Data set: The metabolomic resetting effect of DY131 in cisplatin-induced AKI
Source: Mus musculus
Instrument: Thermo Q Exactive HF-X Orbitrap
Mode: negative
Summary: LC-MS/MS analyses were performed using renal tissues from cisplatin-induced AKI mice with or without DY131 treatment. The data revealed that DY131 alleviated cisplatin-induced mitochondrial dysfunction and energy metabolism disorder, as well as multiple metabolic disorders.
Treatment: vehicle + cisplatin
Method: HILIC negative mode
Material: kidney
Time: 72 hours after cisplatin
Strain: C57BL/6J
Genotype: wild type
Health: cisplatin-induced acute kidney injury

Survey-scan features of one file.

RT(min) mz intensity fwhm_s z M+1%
3.66 231.077 5.0e5 4 - -
3.66 808.513 3.9e5 6 1 49
3.68 582.377 9.2e6 4 1 30
3.68 508.340 1.8e6 4 1 32
3.68 861.551 5.8e5 5 1 51
3.68 190.053 4.7e5 4 - -
3.69 214.107 1.3e6 5 - -
3.69 580.361 1.1e6 5 1 36
3.69 782.499 8.2e5 6 1 54
3.71 578.347 6.6e5 5 - -
3.71 833.519 4.2e5 6 - -
3.71 835.531 3.7e5 8 - -
3.72 156.066 9.6e6 4 - -
3.72 786.528 5.1e5 5 1 43
3.72 788.544 3.2e5 6 1 41
3.74 554.346 1.5e7 5 1 28
3.74 480.310 4.9e6 5 1 26
3.74 255.232 5.0e5 18 1 17
3.74 138.055 3.8e5 4 - -
3.74 593.355 3.3e5 4 - -
3.77 128.045 3.4e5 5 - -
3.78 162.022 2.7e6 5 1 5
3.78 478.293 1.9e6 5 1 22
3.78 540.366 1.5e6 4 1 33
3.78 466.331 4.8e5 5 - -
3.80 112.039 1.5e6 26 - -
3.83 452.279 2.1e6 5 1 23
3.83 115.002 9.8e5 16 - -
3.83 464.313 5.4e5 5 1 26
3.87 142.050 1.6e6 4 - -
3.87 438.298 1.3e6 5 1 24
3.92 151.025 1.8e7 5 1 6
3.92 144.065 1.4e7 4 1 7
3.92 322.949 1.7e6 4 - -
3.92 324.946 1.5e6 4 - -
3.92 326.943 4.7e5 4 - -
3.92 210.016 3.6e5 8 - -
3.92 159.029 3.4e5 4 - -
3.94 231.991 1.3e6 5 1 5
3.95 267.073 7.3e7 5 1 11
3.95 535.154 2.6e6 5 1 26
3.95 135.030 2.3e6 5 - -
3.95 330.069 6.1e5 5 - -
3.95 803.236 3.3e5 4 - -
3.95 557.136 3.0e5 5 - -
3.98 142.050 1.1e7 4 1 7
3.98 283.081 2.4e6 4 - -
4.00 357.105 5.1e5 5 - -
4.01 89.023 2.2e8 5 1 4
4.01 179.055 8.5e5 5 - -
4.01 92.033 4.1e5 4 - -
4.03 187.041 5.5e6 5 - -
4.03 186.044 1.1e6 5 - -
4.03 87.007 8.6e5 5 - -
4.03 230.996 7.8e5 5 - -
4.03 221.012 5.9e5 7 - -
4.03 88.792 5.0e5 5 - -
4.03 201.037 2.9e5 4 - -
4.06 188.092 3.0e6 5 - -
4.06 116.034 3.8e5 5 - -
4.10 283.082 5.0e5 4 1 15
4.10 246.991 3.0e5 6 - -
4.12 103.039 7.1e7 4 1 4
4.12 201.056 9.3e5 5 - -
4.15 100.021 5.5e5 10 - -
4.15 144.011 2.9e5 10 - -
4.18 155.045 5.8e5 6 - -
4.21 151.060 8.1e5 6 - -
4.26 261.007 1.2e6 4 1 10
4.27 132.011 2.1e6 10 1 4
4.29 230.996 1.6e7 4 1 9
4.29 119.034 3.2e6 407 1 4
4.29 101.023 2.8e6 31 - -
4.29 115.039 6.0e5 9 - -
4.30 194.045 3.3e5 4 - -
4.32 246.991 8.2e5 4 - -
4.35 261.007 1.4e6 4 - -
4.40 243.062 3.4e6 4 1 9
4.40 186.076 1.4e6 5 1 9
4.40 153.029 5.1e5 5 - -
4.41 619.288 9.9e5 5 1 32
4.41 175.983 5.2e5 44 - -
4.47 524.298 7.4e5 5 1 27
4.54 341.083 2.7e6 7 1 11
4.54 278.088 1.2e6 7 1 11
4.54 314.064 9.4e5 8 1 11
4.54 260.077 4.3e5 7 - -
4.55 599.319 8.8e5 4 1 28
4.60 283.077 3.3e5 7 - -
4.68 115.002 7.6e5 22 - -
4.74 164.071 6.5e6 7 1 10
4.77 152.995 1.2e7 5 1 4
4.77 282.084 2.3e6 5 - -
4.77 432.090 7.7e5 5 - -
4.79 203.082 7.3e5 6 1 11
4.80 314.064 3.4e5 3 - -
4.82 130.086 2.2e7 5 1 7
4.82 218.103 1.3e6 4 - -
4.83 133.105 1.5e6 5 - -
4.83 278.088 7.3e5 7 - -
4.85 222.134 7.4e6 5 1 9
4.85 293.208 5.0e5 4 - -
4.85 224.165 4.5e5 5 - -
4.89 176.092 6.0e5 3 - -
4.91 152.995 5.0e6 5 1 3
4.91 188.092 1.4e6 6 1 8
4.95 341.083 3.3e5 13 1 11
4.98 182.031 9.3e5 6 1 5
5.03 226.083 4.6e5 7 - -
5.04 217.002 1.7e6 45 1 7
5.06 135.970 5.1e5 39 - -
5.08 160.060 4.8e6 8 1 6
5.08 116.034 1.6e6 9 - -
5.08 232.118 3.4e5 5 - -
5.09 142.050 3.0e5 8 - -
5.11 115.002 8.6e5 21 - -
5.14 182.031 1.2e6 5 1 5
5.14 201.024 4.7e5 45 1 12
5.15 148.043 1.3e6 6 - -
5.17 181.071 4.4e5 7 - -
5.23 128.034 2.0e6 5 - -
5.23 215.032 1.5e6 5 - -
5.23 242.051 9.9e5 5 - -
5.23 160.060 8.2e5 5 - -
5.23 367.104 3.2e5 6 - -
5.26 235.082 2.4e6 7 1 9
5.29 124.006 1.5e8 4 1 2
5.29 249.022 6.0e6 4 - -
5.29 79.956 2.1e6 4 - -
5.29 499.050 6.8e5 4 - -
5.29 123.627 3.5e5 4 - -
5.29 874.092 2.9e5 4 - -
5.31 185.021 4.8e6 7 1 5
5.31 304.070 4.2e5 7 1 12
5.34 146.045 7.8e5 5 - -
5.34 404.192 6.8e5 4 1 21
5.37 128.034 3.9e7 4 1 6
5.37 367.104 5.2e5 7 1 21
5.38 308.098 2.7e6 5 1 12
5.40 116.070 9.0e6 6 1 5
5.40 179.055 2.5e6 8 - -
5.40 215.032 1.3e6 6 - -
5.40 113.023 1.1e6 8 - -
5.40 239.077 8.7e5 8 1 9
5.40 161.045 4.1e5 9 - -
5.41 242.051 8.0e5 8 1 8
5.44 180.066 1.7e6 5 1 9
5.48 117.018 3.1e5 7 - -
5.49 146.045 3.9e5 5 - -
5.52 135.029 1.8e6 6 - -
5.54 114.055 4.5e6 5 - -
5.55 134.046 2.4e6 4 - -
5.57 187.072 7.8e5 4 - -
5.57 212.032 4.0e5 5 - -
5.57 202.938 3.3e5 5 - -
5.60 784.786 3.6e5 5 - -
5.61 156.990 1.1e8 5 1 5
5.61 352.944 8.4e6 5 1 10
5.61 254.968 6.1e6 5 1 7
5.61 450.921 4.7e6 5 1 14
5.61 548.899 2.1e6 4 1 13
5.61 646.874 1.3e6 4 1 21
5.61 744.851 6.6e5 4 - -
5.61 408.911 5.1e5 5 - -
5.61 142.974 4.5e5 6 - -
5.61 746.852 3.9e5 4 - -
5.61 686.809 3.6e5 5 - -
5.61 842.829 3.6e5 4 - -
5.61 506.888 3.0e5 5 - -
5.61 588.833 2.9e5 5 - -
5.63 310.934 4.6e5 5 - -
5.67 134.046 2.3e6 4 - -
5.67 224.165 5.0e5 5 1 15
5.70 114.935 3.1e5 34 - -
5.78 102.055 8.3e5 6 - -
5.81 179.055 5.3e5 8 1 7
5.83 135.029 2.9e6 8 - -
5.86 187.097 5.6e5 4 1 9
5.88 171.102 5.2e5 4 - -
5.89 99.007 3.0e5 6 - -
5.92 149.044 3.5e5 5 - -
6.00 193.985 1.3e6 4 1 4
6.00 131.034 4.7e5 6 1 6
6.02 172.024 4.6e5 4 - -
6.02 128.034 3.2e5 8 - -
6.07 108.011 5.4e5 4 - -
6.07 294.029 4.1e5 7 1 11
6.10 103.002 1.2e6 6 1 4
6.11 135.970 4.6e5 30 - -
6.11 146.965 3.0e5 11 - -
6.13 245.042 2.6e6 4 - -
6.13 179.055 6.6e5 4 - -
6.13 220.082 3.7e5 4 - -
6.16 88.039 2.0e7 4 - -
6.16 130.061 8.8e6 4 - -
6.16 283.113 2.1e6 4 - -
6.16 152.043 8.1e5 3 - -
6.17 212.064 1.2e7 4 - -
6.17 294.068 2.2e6 4 - -
6.17 170.042 2.1e6 5 - -
